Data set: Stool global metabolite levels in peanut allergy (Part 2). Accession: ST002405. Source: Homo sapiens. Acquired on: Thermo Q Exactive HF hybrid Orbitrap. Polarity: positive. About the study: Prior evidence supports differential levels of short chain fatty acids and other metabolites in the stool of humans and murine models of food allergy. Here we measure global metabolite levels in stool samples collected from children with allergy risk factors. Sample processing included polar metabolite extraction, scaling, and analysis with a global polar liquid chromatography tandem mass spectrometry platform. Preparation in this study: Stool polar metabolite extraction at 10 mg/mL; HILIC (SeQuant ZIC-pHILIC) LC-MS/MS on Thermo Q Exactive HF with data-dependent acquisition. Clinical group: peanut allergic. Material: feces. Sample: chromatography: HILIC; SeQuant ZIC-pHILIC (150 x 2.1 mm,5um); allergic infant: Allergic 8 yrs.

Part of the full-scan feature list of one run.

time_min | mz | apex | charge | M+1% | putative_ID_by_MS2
8.67 | 325.1769 | 9.1e5 | 1 | 14 |
8.70 | 162.1126 | 1.1e7 | - | - | C7H16NO3+
8.70 | 200.1034 | 2.2e6 | 1 | 4 | C8H14N3O3+
8.73 | 247.1281 | 7.9e5 | 1 | 11 |
8.75 | 238.0749 | 1.7e6 | - | - | C8H16NO5S+
8.78 | 212.0934 | 2.5e7 | 1 | 3 |
8.78 | 127.0505 | 6.1e6 | 1 | 2 |
8.78 | 174.0766 | 1.5e6 | - | - | C7H12NO4+
8.78 | 217.0687 | 1.2e6 | - | - |
8.78 | 247.1294 | 1.1e6 | - | - |
8.80 | 283.1653 | 1.4e7 | 1 | 5 |
8.83 | 311.1602 | 2.0e6 | 1 | 8 | C15H23N2O5+
8.85 | 177.0872 | 1.0e7 | 1 | 2 |
8.85 | 198.0765 | 1.0e6 | - | - |
8.90 | 160.0970 | 2.7e7 | 1 | 4 |
8.90 | 230.1026 | 6.4e6 | 1 | 3 | C10H16NO5+
8.90 | 209.1288 | 5.7e6 | 1 | 5 |
8.90 | 194.1179 | 4.2e6 | 1 | 4 | C11H16NO2+
8.90 | 271.1291 | 2.6e6 | - | - | C12H19N2O5+
8.90 | 104.0712 | 1.8e6 | - | - |
8.92 | 147.0766 | 7.8e6 | 1 | 2 |
8.94 | 86.0607 | 2.3e6 | - | - |
8.96 | 295.1652 | 1.5e7 | 1 | 5 |
8.96 | 168.0658 | 2.5e6 | 1 | 5 |
8.96 | 118.0632 | 1.1e6 | - | - |
8.98 | 118.0643 | 1.2e6 | - | - |
9.00 | 130.0864 | 1.8e7 | 1 | 3 |
9.00 | 118.1102 | 1.8e6 | - | - |
9.00 | 239.1032 | 8.2e5 | 1 | 23 |
9.03 | 118.0638 | 2.3e6 | - | - |
9.10 | 118.0631 | 3.5e6 | 1 | 6 |
9.13 | 118.0866 | 6.7e8 | 1 | 7 | C5H12NO2+
9.13 | 72.0815 | 4.4e7 | 1 | 3 |
9.13 | 119.0838 | 1.8e6 | - | - |
9.13 | 246.1074 | 1.2e6 | 1 | 14 |
9.13 | 341.1358 | 9.4e5 | 1 | 24 |
9.16 | 124.1003 | 1.2e7 | - | - |
9.16 | 190.1439 | 6.4e6 | 1 | 6 | C9H20NO3+
9.16 | 118.0634 | 3.4e6 | 1 | 7 |
9.16 | 341.1326 | 1.1e6 | 1 | 20 |
9.16 | 218.1015 | 8.8e5 | 1 | 8 |
9.19 | 224.0553 | 2.2e6 | 1 | 8 |
9.19 | 246.1092 | 1.4e6 | 1 | 4 |
9.19 | 217.1554 | 1.0e6 | 1 | 16 |
9.19 | 218.1031 | 9.0e5 | 1 | 8 |
9.21 | 289.1745 | 2.3e6 | 1 | 10 |
9.21 | 162.0552 | 1.2e6 | - | - |
9.24 | 116.0481 | 2.0e6 | - | - |
9.27 | 289.1764 | 2.3e6 | 1 | 10 |
9.27 | 184.0608 | 2.0e6 | 1 | 11 |
9.27 | 295.1659 | 1.9e6 | - | - |
9.27 | 300.1538 | 9.2e5 | - | - |
9.29 | 325.1753 | 1.3e7 | 1 | 8 |
9.29 | 173.1287 | 1.3e6 | - | - |
9.29 | 326.1777 | 1.2e6 | 1 | 16 |
9.29 | 236.1500 | 8.1e5 | - | - |
9.32 | 286.1283 | 1.8e7 | 1 | 5 | C13H20NO6+
9.32 | 271.1650 | 7.7e6 | 1 | 8 |
9.32 | 116.0940 | 3.9e6 | - | - |
9.32 | 116.0925 | 1.4e6 | - | - |
9.32 | 224.0914 | 1.2e6 | - | - | C11H14NO4+
9.32 | 239.1398 | 7.6e5 | - | - |
9.35 | 287.1302 | 1.1e6 | - | - |
9.37 | 116.0481 | 5.6e6 | 1 | 7 |
9.37 | 226.1082 | 1.1e6 | 1 | 21 | C11H16NO4+
9.37 | 224.0923 | 1.1e6 | - | - | C11H14NO4+
9.37 | 335.1584 | 1.0e6 | 1 | 35 |
9.37 | 116.0260 | 7.6e5 | - | - |
9.37 | 262.1273 | 7.6e5 | - | - |
9.40 | 122.0846 | 3.1e7 | - | - |
9.40 | 231.1340 | 1.4e7 | 1 | 6 | C10H19N2O4+
9.40 | 116.0931 | 5.4e6 | - | - |
9.40 | 173.1289 | 1.1e6 | - | - |
9.42 | 116.0709 | 1.1e9 | 1 | 7 |
9.42 | 146.1176 | 3.2e7 | 1 | 3 |
9.42 | 70.0659 | 1.9e7 | 1 | 3 |
9.42 | 117.0682 | 2.7e6 | - | - |
9.42 | 226.1063 | 1.1e6 | 1 | 21 | C11H16NO4+
9.45 | 148.0970 | 3.6e6 | 1 | 7 |
9.45 | 311.1588 | 1.6e6 | 1 | 15 |
9.45 | 115.7742 | 9.4e5 | 3 | 22 |
9.45 | 116.0838 | 7.6e5 | - | - |
9.47 | 116.0935 | 5.5e6 | 1 | 6 |
9.47 | 116.0488 | 3.0e6 | - | - |
9.47 | 116.0577 | 7.6e5 | - | - |
9.50 | 116.0489 | 4.4e6 | - | - |
9.50 | 360.2031 | 1.3e6 | 1 | 19 |
9.50 | 300.3391 | 7.7e5 | - | - |
9.53 | 189.1236 | 3.4e6 | 1 | 6 |
9.53 | 360.2002 | 1.6e6 | 1 | 16 |
9.53 | 267.1193 | 1.6e6 | 1 | 19 |
9.53 | 232.1189 | 1.0e6 | - | - |
9.55 | 267.1212 | 1.7e6 | 1 | 17 |
9.55 | 121.1015 | 1.7e6 | - | - |
9.55 | 209.1175 | 9.6e5 | - | - |
9.55 | 170.0930 | 8.7e5 | - | - |
9.58 | 245.1385 | 7.9e6 | 1 | 6 | C12H21O5+
9.58 | 262.1651 | 7.0e6 | 1 | 7 | C12H24NO5+
9.58 | 227.1281 | 4.7e6 | 1 | 5 |
9.58 | 116.0940 | 2.4e6 | - | - |
9.58 | 180.1024 | 1.7e6 | 1 | 10 |
9.58 | 225.0878 | 7.8e5 | - | - |
9.58 | 191.1067 | 7.7e5 | - | - |
9.61 | 182.0813 | 1.6e8 | 1 | 9 |
9.61 | 269.1496 | 8.6e6 | 1 | 7 |
9.61 | 218.1394 | 2.1e6 | - | - | C10H20NO4+
9.61 | 272.1121 | 1.8e6 | 1 | 15 | C12H18NO6+
9.63 | 165.0549 | 7.3e6 | 1 | 5 |
9.63 | 136.0759 | 7.1e6 | - | - | C8H10NO+
9.63 | 192.1088 | 2.4e6 | - | - |
9.63 | 218.1387 | 2.1e6 | - | - | C10H20NO4+
9.63 | 123.0445 | 1.8e6 | - | - |
9.63 | 116.0492 | 1.4e6 | - | - |
9.67 | 116.0943 | 1.2e6 | - | - |
9.69 | 104.0711 | 3.7e6 | - | - |
9.69 | 232.1171 | 9.6e5 | 1 | 9 |
9.72 | 210.1126 | 1.6e7 | 1 | 4 | C11H16NO3+
9.76 | 160.1084 | 4.3e6 | 1 | 3 |
9.76 | 160.0973 | 3.4e6 | 1 | 4 | C7H14NO3+
9.76 | 134.0815 | 1.5e6 | - | - |
9.78 | 235.1807 | 3.5e6 | - | - |
9.78 | 204.0871 | 2.8e6 | 1 | 5 |
9.80 | 222.0976 | 9.3e5 | 1 | 9 | C8H16NO6+
9.82 | 263.1046 | 9.0e5 | - | - |
9.85 | 263.1072 | 1.2e6 | - | - |
9.85 | 173.0924 | 1.2e6 | - | - | C7H13N2O3+
9.90 | 188.1283 | 3.9e6 | 1 | 5 |
9.92 | 176.1282 | 2.2e8 | 1 | 9 |
9.92 | 162.1125 | 2.9e7 | 1 | 5 | C7H16NO3+
9.92 | 144.1021 | 1.8e7 | 1 | 4 |
9.92 | 148.0427 | 1.5e7 | 1 | 3 |
9.92 | 260.1137 | 1.1e6 | - | - |
9.92 | 260.1117 | 9.9e5 | - | - |
9.92 | 233.1138 | 9.0e5 | - | - |
9.92 | 299.1610 | 8.1e5 | 1 | 15 |
9.92 | 248.1135 | 7.5e5 | - | - |
9.95 | 160.1333 | 9.5e7 | 1 | 8 | C8H18NO2+
9.95 | 159.1130 | 1.2e7 | 1 | 4 |
9.98 | 146.1176 | 7.6e7 | 1 | 6 |
9.98 | 230.1027 | 3.8e6 | 1 | 6 |
9.98 | 149.0270 | 1.4e6 | - | - | C5H9O3S+
9.98 | 177.0951 | 1.1e6 | 1 | 12 |
9.98 | 233.1123 | 9.2e5 | - | - |
9.98 | 158.1180 | 9.2e5 | - | - |
10.00 | 162.0763 | 2.6e6 | 1 | 5 |
10.00 | 300.1451 | 8.5e5 | 1 | 20 |
10.00 | 231.0966 | 7.6e5 | - | - |
10.02 | 166.0534 | 1.4e8 | 1 | 5 |
10.02 | 190.1074 | 8.4e7 | 1 | 7 |
10.02 | 188.0354 | 6.8e6 | 1 | 3 |
10.05 | 286.1404 | 1.4e6 | 1 | 10 | C12H20N3O5+
10.05 | 300.1427 | 8.6e5 | 1 | 19 |
10.07 | 172.0672 | 3.8e6 | - | - |
10.07 | 149.0270 | 1.5e6 | - | - | C5H9O3S+
10.07 | 286.1383 | 1.2e6 | 1 | 12 | C12H20N3O5+
10.07 | 231.0981 | 9.9e5 | - | - |
10.07 | 174.0766 | 8.6e5 | - | - |
10.10 | 245.1498 | 8.5e6 | 1 | 3 | C11H21N2O4+
10.10 | 234.1340 | 2.5e6 | 1 | 5 |
10.10 | 175.1082 | 2.2e6 | - | - |
10.13 | 229.1187 | 3.2e6 | 1 | 7 | C10H17N2O4+
10.13 | 246.1451 | 1.3e6 | 1 | 9 |
10.16 | 246.1087 | 9.3e6 | 1 | 3 |
10.22 | 104.0711 | 1.3e8 | 1 | 5 |
10.22 | 262.1286 | 1.5e7 | 1 | 3 | C11H20NO6+
10.22 | 260.1244 | 6.2e6 | 1 | 4 |
10.22 | 206.1026 | 2.0e6 | 1 | 4 | C8H16NO5+
10.24 | 218.1026 | 6.0e6 | 1 | 3 | C9H16NO5+
10.27 | 204.0871 | 3.8e6 | 1 | 3 |
10.27 | 203.1394 | 2.9e6 | 1 | 4 |
10.29 | 275.1602 | 1.7e6 | 1 | 8 | C12H23N2O5+
10.31 | 220.1181 | 1.3e7 | 1 | 3 |
10.33 | 168.0771 | 1.2e6 | - | - |
10.33 | 272.1596 | 1.2e6 | 1 | 9 |
10.40 | 118.0866 | 1.3e8 | 1 | 6 |
10.40 | 204.1232 | 7.7e6 | 1 | 3 |
10.40 | 100.0762 | 7.6e6 | 1 | 2 |
10.40 | 189.1236 | 6.9e6 | 1 | 3 |
10.40 | 87.0447 | 1.2e6 | - | - |
10.40 | 272.1609 | 1.1e6 | 1 | 10 |
10.40 | 247.1281 | 9.5e5 | 1 | 8 |
10.40 | 276.1183 | 8.7e5 | 1 | 11 |
10.42 | 117.0664 | 8.5e5 | 1 | 9 |
10.45 | 176.0919 | 3.0e7 | 1 | 5 |
10.45 | 247.1297 | 8.3e5 | - | - |
10.47 | 198.0400 | 1.6e6 | 1 | 7 | C8H8NO5+
10.49 | 218.1388 | 1.2e7 | 1 | 4 |
10.56 | 212.0952 | 9.7e6 | - | - |
10.56 | 90.0556 | 1.4e6 | - | - |
10.58 | 134.0814 | 7.3e6 | 1 | 2 |
10.58 | 248.1132 | 2.8e6 | - | - |
10.58 | 260.1246 | 1.4e6 | - | - |
10.58 | 216.0870 | 1.1e6 | 1 | 5 |
10.58 | 298.1877 | 1.0e6 | 1 | 12 |
10.58 | 178.1076 | 9.3e5 | - | - |
10.60 | 160.0970 | 1.4e7 | 1 | 4 |
10.60 | 148.0969 | 1.1e7 | 1 | 3 |
10.65 | 132.1021 | 3.3e7 | 1 | 5 |
10.65 | 139.0182 | 9.7e5 | - | - |
10.65 | 206.1028 | 8.4e5 | - | - |
10.67 | 305.1351 | 1.1e6 | 1 | 8 |
10.72 | 209.1287 | 6.5e6 | 1 | 3 |
10.72 | 162.0764 | 1.4e6 | - | - |
10.72 | 439.1410 | 1.2e6 | - | - |
10.74 | 212.0948 | 1.1e7 | - | - |
10.74 | 242.1137 | 2.1e6 | 1 | 4 | C10H16N3O4+
10.74 | 206.1390 | 1.9e6 | 1 | 5 | C9H20NO4+
10.77 | 280.1391 | 7.8e6 | 1 | 3 | C11H22NO7+
10.77 | 260.1242 | 4.6e6 | - | - |
10.77 | 290.1346 | 4.4e6 | - | - | C11H20N3O6+
10.77 | 315.1553 | 2.5e6 | 1 | 5 |
10.77 | 263.1605 | 1.6e6 | 1 | 6 | C11H23N2O5+
10.77 | 114.0918 | 1.4e6 | - | - |
10.77 | 250.1283 | 1.1e6 | 1 | 7 | C10H20NO6+
10.79 | 439.1435 | 1.3e6 | - | - |
10.84 | 348.1437 | 1.5e6 | 1 | 13 | C18H22NO6+
10.84 | 192.1233 | 7.6e5 | - | - |
10.90 | 102.0555 | 1.0e7 | 1 | 2 |
10.92 | 120.0658 | 1.2e8 | 1 | 4 |
10.92 | 125.0762 | 7.6e6 | - | - |
10.92 | 74.0608 | 2.7e6 | - | - |
10.92 | 180.0870 | 1.0e6 | - | - |
10.92 | 348.1452 | 8.8e5 | - | - | C18H22NO6+
11.00 | 162.1125 | 1.3e8 | 1 | 8 | C7H16NO3+
11.00 | 156.0769 | 3.7e7 | 1 | 4 |
11.00 | 165.0880 | 1.8e7 | - | - |
11.00 | 204.0868 | 9.8e6 | 1 | 2 |
11.00 | 132.0658 | 4.0e6 | 1 | 2 |
11.00 | 110.0717 | 1.5e6 | - | - |
11.00 | 186.0765 | 1.0e6 | 1 | 8 | C8H12NO4+
11.00 | 132.0771 | 8.2e5 | - | - |
11.02 | 190.1187 | 2.0e6 | 1 | 5 |
11.02 | 232.1175 | 1.2e6 | 1 | 6 | C10H18NO5+
11.04 | 232.1186 | 9.1e5 | 1 | 8 | C10H18NO5+
11.06 | 299.1608 | 1.2e6 | 1 | 14 |
11.06 | 90.0400 | 9.0e5 | - | - |
11.08 | 299.1591 | 1.4e6 | 1 | 12 |
11.08 | 90.0709 | 1.0e6 | - | - |
11.10 | 199.0716 | 1.7e6 | 1 | 7 | C8H11N2O4+
11.10 | 206.1388 | 9.1e5 | - | - |
11.13 | 90.0401 | 1.4e6 | 1 | 6 |
11.17 | 90.0556 | 2.8e8 | 1 | 5 |
11.22 | 94.0626 | 2.0e6 | - | - |
11.22 | 229.1298 | 1.7e6 | 1 | 9 | C9H17N4O3+
11.25 | 129.0661 | 4.0e6 | 1 | 2 |
11.25 | 90.0406 | 1.1e6 | - | - |
11.27 | 90.0711 | 1.6e6 | - | - |
11.27 | 90.0404 | 1.3e6 | - | - |
11.32 | 217.1298 | 8.7e5 | 1 | 7 |
11.34 | 148.0431 | 3.4e6 | - | - |
11.37 | 212.0535 | 8.8e5 | - | - |
11.39 | 101.0602 | 5.1e6 | 1 | 2 | C5H9O2+
11.41 | 111.0445 | 3.4e6 | 1 | 2 |
11.43 | 190.0711 | 1.1e7 | 1 | 4 |
11.43 | 147.0656 | 5.4e6 | - | - |
11.43 | 164.0919 | 5.2e6 | - | - |
11.43 | 129.0549 | 4.5e6 | 1 | 2 |
11.43 | 212.0536 | 8.4e5 | - | - |
11.45 | 235.1806 | 5.5e6 | - | - | C14H23N2O+
11.45 | 169.0473 | 4.3e6 | 1 | 3 |
11.47 | 169.0585 | 2.0e6 | 1 | 2 |
11.50 | 132.1021 | 3.9e6 | - | - |
11.52 | 146.0925 | 1.9e7 | 1 | 2 |
11.52 | 226.0710 | 5.7e6 | 1 | 3 | C10H12NO5+
11.54 | 147.0765 | 3.5e7 | 1 | 3 |
11.54 | 189.1234 | 3.0e7 | 1 | 5 |
11.56 | 225.1234 | 1.7e6 | 1 | 7 |
11.56 | 197.0533 | 1.0e6 | - | - |
11.61 | 175.1127 | 1.5e6 | 1 | 8 |
11.61 | 184.1082 | 1.0e6 | 1 | 11 |
11.64 | 290.1345 | 1.3e7 | 1 | 4 |
11.64 | 157.0610 | 3.4e6 | 1 | 5 |
11.64 | 160.0971 | 8.8e5 | - | - |
11.66 | 175.0715 | 4.2e8 | 1 | 7 |
11.66 | 192.1230 | 2.1e7 | 1 | 3 |
11.66 | 176.0687 | 1.9e6 | 1 | 6 |
11.69 | 80.0502 | 5.3e6 | - | - |
11.69 | 148.0277 | 1.9e6 | 1 | 7 |
11.69 | 276.1176 | 1.1e6 | 1 | 12 |
11.72 | 175.1070 | 2.2e6 | - | - |
11.72 | 175.0293 | 1.6e6 | 1 | 9 |
11.72 | 148.0923 | 1.6e6 | 1 | 8 |
11.72 | 276.1197 | 1.4e6 | 1 | 6 |
11.74 | 148.0605 | 4.4e8 | 1 | 6 |
11.74 | 130.0500 | 3.4e7 | 1 | 2 |
11.74 | 84.0450 | 1.4e7 | 1 | 2 |
11.74 | 102.0554 | 9.4e6 | 1 | 2 |
11.74 | 154.0744 | 2.1e6 | - | - |
11.74 | 149.0578 | 9.9e5 | - | - |
11.74 | 170.0426 | 8.0e5 | - | - |
11.79 | 176.1030 | 7.0e6 | 1 | 5 |
11.79 | 275.1594 | 2.7e6 | 1 | 12 | C12H23N2O5+
11.79 | 87.0446 | 7.7e5 | - | - |
11.82 | 148.0287 | 1.5e6 | - | - |
11.82 | 118.1098 | 1.1e6 | - | - |
11.84 | 275.1603 | 2.6e6 | 1 | 13 | C12H23N2O5+
11.87 | 190.1188 | 3.1e6 | 1 | 4 |
11.87 | 235.1805 | 3.0e6 | - | - |
11.87 | 118.0636 | 1.7e6 | 1 | 7 |
11.87 | 212.0559 | 1.0e6 | 1 | 9 |
11.89 | 104.0710 | 2.4e7 | 1 | 2 |
11.89 | 87.0446 | 1.6e6 | - | - |
11.89 | 86.0607 | 1.5e6 | - | - |
11.91 | 118.0866 | 3.7e8 | 1 | 6 | C5H12NO2+
11.94 | 101.0602 | 3.9e7 | 1 | 3 |
11.94 | 100.0762 | 2.7e7 | - | - |
11.96 | 118.0641 | 1.4e6 | 1 | 8 |
11.98 | 118.1098 | 1.9e6 | 1 | 7 |
11.98 | 166.0713 | 1.1e6 | - | - |
12.00 | 134.0449 | 4.4e7 | 1 | 2 |
12.00 | 148.0969 | 2.2e6 | - | - |
12.02 | 88.0399 | 1.1e6 | - | - |
12.08 | 76.0400 | 3.3e7 | 1 | 2 |
12.08 | 187.1807 | 9.0e5 | - | - |
12.10 | 110.0575 | 8.1e5 | - | - |
12.15 | 106.0503 | 7.1e6 | 1 | 1 |
12.15 | 118.0619 | 5.5e6 | - | - |
12.24 | 176.1456 | 1.4e6 | 1 | 8 |
12.26 | 116.0711 | 2.7e6 | - | - |
12.26 | 176.0617 | 1.4e6 | 1 | 8 |
12.29 | 113.0714 | 6.5e6 | 1 | 2 |
12.29 | 351.1985 | 6.0e6 | 1 | 5 | C12H27N6O6+
12.29 | 70.0659 | 8.4e5 | - | - |
12.31 | 176.1031 | 3.9e8 | 1 | 7 |
12.31 | 159.0765 | 7.5e7 | 1 | 6 |
12.31 | 177.1004 | 3.2e6 | 1 | 7 |
12.34 | 373.1795 | 2.0e6 | 1 | 8 | C12H26N6NaO6+
12.36 | 176.0607 | 1.7e6 | 1 | 6 |
12.38 | 198.0850 | 2.5e7 | 1 | 3 |
12.50 | 222.1338 | 2.5e6 | 1 | 5 | C9H20NO5+
12.52 | 168.0294 | 1.4e8 | 1 | 8 |
12.54 | 185.0559 | 7.0e6 | - | - | C7H9N2O4+
12.62 | 190.0113 | 4.7e6 | 1 | 3 |
12.62 | 163.0505 | 1.4e6 | 1 | 5 |
12.62 | 218.1502 | 1.2e6 | 1 | 6 | C9H20N3O3+
12.66 | 134.0814 | 8.8e6 | 1 | 2 |
12.70 | 277.1398 | 1.6e6 | 1 | 5 |
12.79 | 234.0435 | 2.3e6 | 1 | 4 |
12.96 | 106.0868 | 8.2e5 | - | - |
13.11 | 156.0772 | 9.0e5 | 1 | 3 |
13.43 | 144.1021 | 2.5e7 | 1 | 8 |
13.56 | 247.1403 | 1.0e6 | 1 | 3 |
13.58 | 159.1494 | 6.9e6 | 1 | 6 |
13.58 | 147.1130 | 8.5e5 | 1 | 4 |
13.80 | 246.1814 | 1.1e7 | 1 | 7 |
14.23 | 128.9538 | 1.2e6 | - | - |
14.28 | 234.0774 | 1.9e6 | - | - |
14.28 | 104.0711 | 1.3e6 | - | - |
14.58 | 160.0971 | 1.1e6 | - | - |
14.67 | 226.1552 | 1.2e6 | 1 | 3 |
15.06 | 145.1337 | 3.3e7 | 1 | 8 |
15.06 | 106.0867 | 2.9e6 | 1 | 2 |
15.06 | 166.1076 | 1.3e6 | 1 | 3 |
15.06 | 148.0969 | 9.3e5 | - | - | C6H14NO3+
15.23 | 76.0764 | 1.4e6 | 1 | 2 |
15.23 | 120.1023 | 8.6e5 | 1 | 2 |
15.33 | 234.0773 | 2.1e6 | 1 | 3 |
15.36 | 188.1157 | 1.4e6 | 2 | 12 |
15.51 | 92.0712 | 8.6e5 | - | - |
15.75 | 131.1181 | 6.3e6 | 1 | 4 |
15.75 | 104.1075 | 2.6e6 | 1 | 2 |
15.83 | 74.0972 | 2.0e6 | 1 | 3 |
15.98 | 90.0920 | 1.6e6 | 1 | 2 |
16.02 | 136.0970 | 1.1e6 | 1 | 2 |
16.17 | 175.1443 | 2.3e6 | 1 | 4 |
16.29 | 144.9824 | 1.1e6 | - | - |
16.44 | 203.1505 | 5.6e6 | 1 | 5 |
16.46 | 236.1839 | 7.9e5 | - | - |
16.98 | 138.0915 | 1.3e6 | 1 | 4 |
16.98 | 121.0651 | 1.1e6 | - | - |
17.09 | 151.6256 | 4.7e6 | 2 | 21 |
17.21 | 128.9537 | 2.1e6 | - | - |
17.30 | 189.1598 | 1.5e7 | 1 | 7 |
17.34 | 118.0866 | 4.7e7 | 1 | 6 |
17.46 | 76.0764 | 9.3e5 | 1 | 1 |
17.55 | 133.0973 | 3.3e7 | 1 | 6 |
17.55 | 116.0710 | 9.9e6 | 1 | 3 |
17.55 | 115.0870 | 2.4e6 | 1 | 2 |
17.55 | 194.1390 | 1.1e6 | - | - |
17.55 | 155.0793 | 1.0e6 | 1 | 3 |
17.64 | 185.1399 | 2.1e6 | 1 | 4 | C8H17N4O+
17.91 | 90.0920 | 1.4e6 | 1 | 2 |
18.02 | 246.1813 | 2.3e6 | 1 | 4 |
18.08 | 132.1021 | 1.7e7 | 1 | 6 |
18.26 | 161.1286 | 1.4e6 | 1 | 3 |
18.34 | 319.1612 | 2.4e6 | 1 | 4 | C12H23N4O6+
18.39 | 120.1022 | 3.8e6 | 1 | 3 |
18.62 | 236.1839 | 8.0e5 | - | - |
18.64 | 303.1551 | 4.3e6 | 1 | 5 |
18.66 | 102.0919 | 3.7e6 | 1 | 3 |
18.66 | 178.1075 | 1.7e6 | 1 | 3 |
18.96 | 72.0815 | 2.1e6 | - | - |
19.00 | 86.0971 | 2.1e6 | - | - |
19.17 | 191.0769 | 1.0e6 | - | - |
19.22 | 212.0951 | 1.2e7 | 1 | 3 |
19.28 | 147.1129 | 1.2e8 | 1 | 7 |
19.28 | 130.0864 | 1.9e7 | 1 | 4 |
19.30 | 191.1027 | 3.0e6 | 1 | 3 |
19.32 | 169.0948 | 6.0e6 | - | - |
19.32 | 155.1271 | 1.8e6 | - | - |
